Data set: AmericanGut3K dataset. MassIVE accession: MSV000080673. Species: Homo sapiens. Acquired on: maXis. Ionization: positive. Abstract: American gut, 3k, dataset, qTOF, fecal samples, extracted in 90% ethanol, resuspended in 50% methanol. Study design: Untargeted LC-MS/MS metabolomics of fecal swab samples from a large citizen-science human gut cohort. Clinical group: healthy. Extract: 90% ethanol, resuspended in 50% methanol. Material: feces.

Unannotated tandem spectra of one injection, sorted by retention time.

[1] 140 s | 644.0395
- mass=201.0563, height=17
- mass=216.0957, height=21
- mass=230.0397, height=16
- mass=247.9379, height=15
- mass=249.0004, height=16
- mass=266.0956, height=16
- mass=307.9497, height=15
- mass=376.2542, height=15
- mass=427.8892, height=16
- mass=491.0564, height=16
- mass=524.0616, height=16
- mass=551.0630, height=34
- mass=582.0242, height=20
- mass=602.0187, height=21
- mass=629.8745, height=20
- mass=641.0045, height=100
- mass=641.4955, height=20
- mass=642.5111, height=15

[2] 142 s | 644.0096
- mass=188.0917, height=4
- mass=242.1109, height=4
- mass=255.1163, height=4
- mass=260.1882, height=5
- mass=267.9399, height=6
- mass=357.1419, height=6
- mass=382.1055, height=5
- mass=425.1465, height=5
- mass=510.9586, height=5
- mass=569.3287, height=4
- mass=576.6700, height=5
- mass=582.0060, height=6
- mass=590.6663, height=4
- mass=602.0159, height=9
- mass=640.9996, height=20
- mass=641.5083, height=19
- mass=642.0087, height=5
- mass=644.0130, height=100

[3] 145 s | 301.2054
- mass=89.0599, height=21
- mass=90.0628, height=3
- mass=133.0858, height=24
- mass=134.0906, height=2
- mass=177.1119, height=15
- mass=195.1221, height=4
- mass=221.1374, height=2
- mass=239.1497, height=3
- mass=283.1757, height=100
- mass=284.1778, height=14
- mass=285.1789, height=4

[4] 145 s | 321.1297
- mass=171.1328, height=4
- mass=221.0419, height=2
- mass=261.1322, height=12
- mass=276.7405, height=2
- mass=301.1043, height=3
- mass=319.1365, height=100
- mass=321.1319, height=21

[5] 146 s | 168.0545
- mass=79.9353, height=4
- mass=84.9613, height=11
- mass=102.9709, height=6
- mass=108.9999, height=4
- mass=117.0416, height=19
- mass=125.9888, height=13
- mass=126.0456, height=20
- mass=126.0775, height=5
- mass=130.0441, height=9
- mass=132.9822, height=5
- mass=135.0478, height=9
- mass=139.0539, height=13
- mass=147.0351, height=7
- mass=148.0612, height=7
- mass=149.9786, height=6
- mass=150.9902, height=9
- mass=151.0949, height=12
- mass=168.0543, height=100

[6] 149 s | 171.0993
- mass=74.9303, height=5
- mass=84.9576, height=18
- mass=95.0536, height=15
- mass=103.9610, height=12
- mass=107.9402, height=6
- mass=126.0369, height=10
- mass=126.0905, height=11
- mass=130.0718, height=9
- mass=138.9346, height=8
- mass=143.9960, height=8
- mass=151.9513, height=6
- mass=152.0832, height=7
- mass=152.9694, height=10
- mass=153.0469, height=9
- mass=160.0632, height=7
- mass=171.0985, height=100

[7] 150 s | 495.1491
- mass=110.0701, height=8
- mass=126.0540, height=8
- mass=207.0947, height=6
- mass=329.1023, height=6
- mass=334.9803, height=7
- mass=338.0209, height=6
- mass=367.1370, height=6
- mass=375.1999, height=16
- mass=392.0972, height=6
- mass=403.7372, height=11
- mass=415.1924, height=9
- mass=438.3155, height=6
- mass=449.4172, height=6
- mass=461.6802, height=6
- mass=489.2654, height=7
- mass=492.2238, height=7
- mass=493.1707, height=7
- mass=495.1477, height=100

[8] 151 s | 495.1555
- mass=122.9764, height=11
- mass=142.9361, height=10
- mass=168.9992, height=14
- mass=183.1093, height=9
- mass=200.0533, height=10
- mass=227.0235, height=10
- mass=243.0387, height=12
- mass=252.9365, height=10
- mass=294.9616, height=12
- mass=295.2462, height=14
- mass=331.0466, height=10
- mass=369.1055, height=12
- mass=375.2002, height=20
- mass=379.2030, height=11
- mass=385.1463, height=16
- mass=460.1898, height=10
- mass=475.0682, height=9
- mass=495.1482, height=100

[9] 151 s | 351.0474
- mass=105.8567, height=10
- mass=106.0368, height=9
- mass=120.0443, height=7
- mass=125.0085, height=8
- mass=142.9388, height=18
- mass=149.0273, height=11
- mass=182.0405, height=9
- mass=190.0826, height=9
- mass=199.1675, height=11
- mass=251.0156, height=9
- mass=257.1026, height=9
- mass=269.9367, height=8
- mass=298.0616, height=8
- mass=303.1775, height=8
- mass=320.0064, height=8
- mass=349.1503, height=16
- mass=349.1842, height=100
- mass=351.0436, height=24

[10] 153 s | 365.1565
- mass=115.0779, height=5
- mass=171.0616, height=4
- mass=205.0767, height=5
- mass=207.0574, height=6
- mass=214.1058, height=4
- mass=228.9066, height=5
- mass=241.0521, height=4
- mass=245.0950, height=4
- mass=264.0178, height=5
- mass=297.9960, height=4
- mass=300.8763, height=4
- mass=305.1562, height=14
- mass=308.1347, height=6
- mass=337.2029, height=7
- mass=355.1730, height=5
- mass=361.1548, height=6
- mass=363.1635, height=46
- mass=365.1538, height=100

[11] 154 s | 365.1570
- mass=305.1548, height=8
- mass=363.1631, height=100
- mass=365.1606, height=22

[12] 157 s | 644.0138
- mass=142.0829, height=11
- mass=163.1398, height=12
- mass=225.9312, height=9
- mass=239.0512, height=10
- mass=335.9745, height=9
- mass=337.8521, height=9
- mass=352.0125, height=11
- mass=444.0631, height=10
- mass=455.9899, height=14
- mass=498.0821, height=9
- mass=499.9858, height=10
- mass=525.2064, height=10
- mass=575.0469, height=11
- mass=576.6418, height=9
- mass=581.0955, height=9
- mass=627.2029, height=12
- mass=641.5087, height=11
- mass=644.0164, height=100

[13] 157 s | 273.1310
- mass=111.0419, height=9
- mass=111.9810, height=11
- mass=113.9582, height=7
- mass=127.0887, height=8
- mass=155.0992, height=6
- mass=166.0903, height=7
- mass=172.0840, height=7
- mass=178.1721, height=7
- mass=208.0488, height=8
- mass=216.1670, height=10
- mass=219.2112, height=9
- mass=227.0805, height=5
- mass=232.0146, height=14
- mass=256.1926, height=7
- mass=271.1660, height=7
- mass=273.1301, height=100

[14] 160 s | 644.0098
- mass=115.0741, height=10
- mass=148.9930, height=9
- mass=224.0607, height=9
- mass=247.0100, height=12
- mass=272.0906, height=9
- mass=283.0399, height=10
- mass=343.0316, height=12
- mass=353.8081, height=11
- mass=372.9700, height=9
- mass=384.0493, height=14
- mass=405.0992, height=10
- mass=563.0101, height=11
- mass=591.1049, height=9
- mass=602.0369, height=10
- mass=622.0536, height=8
- mass=640.9974, height=23
- mass=641.1950, height=8
- mass=644.0041, height=100

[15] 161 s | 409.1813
- mass=80.9532, height=2
- mass=275.0356, height=2
- mass=337.0395, height=2
- mass=349.1846, height=16
- mass=350.1839, height=2
- mass=407.1281, height=3
- mass=407.1901, height=100
- mass=409.1827, height=51

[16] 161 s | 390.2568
- mass=89.0594, height=44
- mass=90.0638, height=3
- mass=133.0856, height=36
- mass=134.0874, height=3
- mass=177.1120, height=22
- mass=178.1180, height=2
- mass=221.1388, height=6
- mass=239.1486, height=2
- mass=283.1715, height=2
- mass=327.2019, height=2
- mass=371.2275, height=100
- mass=372.2314, height=24
- mass=373.2341, height=4
- mass=388.2554, height=19

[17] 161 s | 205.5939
- mass=115.0790, height=14
- mass=117.0406, height=16
- mass=119.0006, height=11
- mass=124.9918, height=11
- mass=133.0906, height=11
- mass=139.0516, height=28
- mass=145.0148, height=9
- mass=147.0782, height=12
- mass=157.0701, height=15
- mass=159.0486, height=14
- mass=161.0650, height=100
- mass=163.0269, height=21
- mass=176.9992, height=16
- mass=183.0443, height=16
- mass=183.0785, height=88
- mass=189.0396, height=20
- mass=190.0502, height=13

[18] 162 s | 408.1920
- mass=349.1839, height=61
- mass=350.1903, height=7
- mass=351.1809, height=3
- mass=408.1908, height=100

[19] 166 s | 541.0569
- mass=116.0262, height=3
- mass=156.0123, height=40
- mass=158.0063, height=3
- mass=271.0317, height=100
- mass=272.0337, height=16
- mass=273.0303, height=10

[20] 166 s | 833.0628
- mass=293.0138, height=100
- mass=294.0145, height=14
- mass=295.0103, height=11
- mass=311.0211, height=3
- mass=563.0377, height=21
- mass=564.0435, height=6
- mass=565.0347, height=3

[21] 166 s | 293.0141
- mass=131.0875, height=4
- mass=147.1187, height=4
- mass=157.0265, height=5
- mass=159.0498, height=6
- mass=191.9828, height=6
- mass=198.0913, height=4
- mass=211.0289, height=4
- mass=219.9986, height=6
- mass=221.0504, height=5
- mass=233.1487, height=4
- mass=253.0711, height=4
- mass=255.0097, height=7
- mass=258.9254, height=4
- mass=266.9165, height=5
- mass=289.9442, height=5
- mass=293.0165, height=100

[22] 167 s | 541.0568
- mass=92.0506, height=5
- mass=156.0121, height=34
- mass=157.0162, height=3
- mass=177.9718, height=4
- mass=211.1339, height=3
- mass=227.1014, height=3
- mass=267.0891, height=2
- mass=267.1273, height=2
- mass=269.1356, height=2
- mass=271.0297, height=100
- mass=272.0396, height=3
- mass=273.0289, height=12
- mass=287.0330, height=5
- mass=339.1451, height=2
- mass=363.0239, height=3
- mass=366.1096, height=3
- mass=393.9739, height=2
- mass=404.7531, height=3

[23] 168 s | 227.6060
- mass=113.0335, height=11
- mass=121.0683, height=9
- mass=139.0509, height=22
- mass=143.0031, height=11
- mass=160.0572, height=11
- mass=161.0661, height=32
- mass=162.0721, height=12
- mass=163.0254, height=9
- mass=163.9422, height=23
- mass=173.0110, height=11
- mass=183.0795, height=36
- mass=186.9560, height=12
- mass=189.0473, height=15
- mass=200.0868, height=9
- mass=204.9666, height=12
- mass=205.0909, height=100
- mass=207.0538, height=10
- mass=225.0279, height=15

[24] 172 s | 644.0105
- mass=201.0477, height=8
- mass=230.9363, height=7
- mass=309.1919, height=10
- mass=312.0833, height=7
- mass=338.1042, height=8
- mass=374.9581, height=8
- mass=413.0898, height=8
- mass=431.3670, height=7
- mass=450.3793, height=8
- mass=519.1021, height=12
- mass=532.1622, height=13
- mass=559.1063, height=11
- mass=564.3680, height=14
- mass=565.3656, height=15
- mass=601.9658, height=8
- mass=602.0236, height=32
- mass=640.9937, height=28
- mass=644.0074, height=100

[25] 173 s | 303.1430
- mass=90.9750, height=5
- mass=95.0850, height=4
- mass=107.0616, height=4
- mass=109.0753, height=4
- mass=111.0736, height=4
- mass=135.0943, height=4
- mass=145.1219, height=4
- mass=149.0228, height=6
- mass=152.0670, height=4
- mass=163.0702, height=4
- mass=197.0143, height=4
- mass=227.9273, height=5
- mass=267.1992, height=6
- mass=269.0911, height=6
- mass=275.0276, height=5
- mass=287.8785, height=4
- mass=301.1231, height=10
- mass=303.1402, height=100

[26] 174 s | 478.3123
- mass=87.0444, height=3
- mass=89.0595, height=48
- mass=131.0713, height=2
- mass=133.0855, height=46
- mass=134.0919, height=3
- mass=177.1125, height=20
- mass=221.1385, height=10
- mass=265.1644, height=4
- mass=327.2052, height=2
- mass=371.2282, height=3
- mass=459.2796, height=100
- mass=460.2823, height=22
- mass=461.2863, height=5
- mass=476.3058, height=49
- mass=478.3154, height=3

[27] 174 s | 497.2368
- mass=159.0100, height=2
- mass=175.0276, height=2
- mass=199.9972, height=2
- mass=214.0467, height=2
- mass=256.1400, height=3
- mass=270.0094, height=3
- mass=288.1529, height=2
- mass=328.0713, height=2
- mass=389.1133, height=3
- mass=407.1298, height=2
- mass=415.9344, height=2
- mass=456.9942, height=2
- mass=459.2633, height=2
- mass=471.1770, height=2
- mass=472.0142, height=3
- mass=495.2428, height=5
- mass=495.2895, height=5
- mass=497.2352, height=100

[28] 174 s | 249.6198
- mass=83.0849, height=14
- mass=106.9862, height=15
- mass=123.1148, height=17
- mass=126.0416, height=18
- mass=139.9754, height=14
- mass=161.0652, height=30
- mass=163.0261, height=24
- mass=183.0791, height=35
- mass=185.9943, height=27
- mass=189.0377, height=18
- mass=196.0803, height=19
- mass=196.1147, height=27
- mass=204.0821, height=23
- mass=205.0935, height=100
- mass=207.0550, height=63
- mass=226.1311, height=19
- mass=227.1037, height=37
- mass=233.0708, height=46

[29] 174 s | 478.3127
- mass=87.0446, height=2
- mass=89.0597, height=45
- mass=90.0635, height=3
- mass=133.0855, height=43
- mass=134.0895, height=4
- mass=177.1125, height=28
- mass=178.1175, height=2
- mass=221.1384, height=7
- mass=265.1637, height=5
- mass=283.1757, height=3
- mass=371.2285, height=3
- mass=415.2471, height=3
- mass=441.2716, height=2
- mass=459.2801, height=100
- mass=460.2836, height=28
- mass=461.2828, height=5
- mass=476.3058, height=54
- mass=478.3144, height=4

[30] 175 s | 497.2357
- mass=437.2357, height=15
- mass=495.2421, height=100
- mass=497.2361, height=32
